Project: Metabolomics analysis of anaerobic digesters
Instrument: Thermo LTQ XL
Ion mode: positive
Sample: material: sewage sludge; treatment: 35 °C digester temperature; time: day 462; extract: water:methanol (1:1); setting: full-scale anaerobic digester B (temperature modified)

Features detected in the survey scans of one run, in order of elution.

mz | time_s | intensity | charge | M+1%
274.260 | 337 | 1.9e4 | - | -
286.120 | 337 | 1.4e4 | - | -
112.047 | 337 | 1.3e4 | - | -
103.955 | 337 | 1.2e4 | - | -
286.122 | 337 | 1.0e4 | - | -
112.054 | 337 | 9.7e3 | - | -
79.990 | 337 | 9.4e3 | - | -
287.117 | 338 | 7.6e4 | - | -
456.191 | 338 | 5.0e4 | 1 | 11
274.285 | 338 | 1.6e4 | - | -
430.264 | 338 | 1.2e4 | - | -
168.933 | 338 | 9.0e3 | - | -
391.225 | 338 | 8.9e3 | - | -
437.164 | 338 | 8.7e3 | - | -
274.281 | 339 | 3.6e4 | 1 | 26
553.210 | 339 | 2.6e4 | - | -
325.073 | 339 | 1.2e4 | - | -
419.277 | 339 | 1.0e4 | - | -
373.051 | 340 | 1.1e4 | - | -
81.520 | 340 | 9.1e3 | - | -
113.047 | 340 | 8.1e3 | - | -
153.053 | 343 | 1.8e4 | - | -
266.054 | 344 | 6.3e4 | 1 | 16
495.194 | 344 | 4.1e4 | - | -
181.028 | 344 | 2.8e4 | - | -
112.053 | 344 | 1.0e4 | - | -
455.188 | 345 | 2.5e5 | - | -
471.187 | 345 | 1.0e4 | - | -
268.099 | 345 | 1.6e4 | - | -
535.200 | 345 | 1.3e4 | - | -
140.001 | 346 | 2.6e4 | - | -
286.151 | 346 | 2.3e4 | - | -
455.352 | 346 | 2.0e4 | - | -
190.012 | 347 | 3.4e4 | - | -
250.080 | 347 | 1.3e4 | - | -
88.075 | 348 | 1.6e5 | - | -
274.238 | 348 | 9.6e3 | - | -
69.044 | 349 | 8.6e4 | - | -
308.058 | 349 | 1.2e4 | - | -
60.044 | 350 | 2.9e5 | - | -
166.974 | 350 | 1.4e4 | - | -
318.300 | 351 | 1.6e5 | 1 | 18
174.038 | 351 | 9.7e3 | - | -
430.265 | 351 | 9.6e3 | - | -
324.070 | 352 | 1.3e5 | 1 | 10
471.182 | 352 | 3.1e4 | 1 | 26
112.895 | 352 | 2.9e4 | - | -
165.113 | 352 | 2.4e4 | - | -
114.091 | 352 | 1.4e4 | - | -
268.109 | 352 | 9.6e3 | - | -
477.309 | 352 | 8.8e3 | - | -
491.298 | 353 | 2.4e5 | 1 | 23
511.188 | 353 | 1.1e4 | - | -
198.922 | 353 | 1.0e4 | - | -
184.928 | 353 | 9.8e3 | - | -
290.086 | 354 | 3.8e4 | - | -
254.175 | 354 | 3.4e4 | 1 | 24
98.919 | 354 | 1.2e4 | - | -
114.892 | 354 | 1.1e4 | - | -
511.395 | 354 | 5.1e4 | 1 | 31
476.306 | 354 | 2.7e4 | - | -
498.400 | 354 | 1.2e4 | - | -
244.093 | 355 | 1.9e5 | 1 | 8
306.060 | 355 | 1.8e5 | 1 | 11
111.066 | 355 | 2.8e4 | - | -
120.966 | 355 | 1.9e4 | - | -
124.087 | 355 | 1.6e4 | - | -
475.315 | 355 | 9.3e3 | - | -
96.922 | 356 | 2.1e4 | - | -
140.002 | 356 | 1.2e4 | - | -
282.048 | 358 | 2.5e4 | - | -
326.378 | 359 | 3.3e5 | 1 | 17
326.157 | 359 | 1.3e4 | - | -
81.044 | 359 | 8.2e3 | - | -
459.350 | 360 | 1.2e4 | - | -
497.235 | 360 | 1.0e4 | - | -
164.106 | 360 | 8.7e3 | - | -
64.015 | 361 | 4.0e5 | - | -
120.966 | 361 | 3.0e4 | - | -
60.044 | 362 | 2.4e5 | - | -
112.896 | 362 | 2.4e4 | - | -
96.921 | 362 | 2.0e4 | - | -
195.122 | 364 | 8.0e3 | - | -
60.044 | 364 | 3.1e5 | - | -
165.113 | 364 | 3.8e4 | - | -
286.310 | 364 | 2.9e4 | 1 | 22
165.109 | 364 | 2.8e4 | - | -
124.086 | 364 | 1.7e4 | - | -
288.253 | 364 | 1.6e4 | - | -
360.223 | 364 | 1.5e4 | - | -
244.263 | 365 | 1.9e4 | - | -
360.362 | 365 | 1.1e4 | - | -
200.023 | 365 | 8.5e3 | - | -
79.989 | 366 | 4.0e5 | - | -
104.992 | 366 | 4.6e4 | - | -
342.212 | 366 | 1.7e4 | - | -
523.302 | 366 | 9.5e3 | - | -
266.074 | 367 | 1.1e4 | - | -
117.113 | 367 | 7.9e3 | - | -
270.315 | 368 | 2.3e4 | - | -
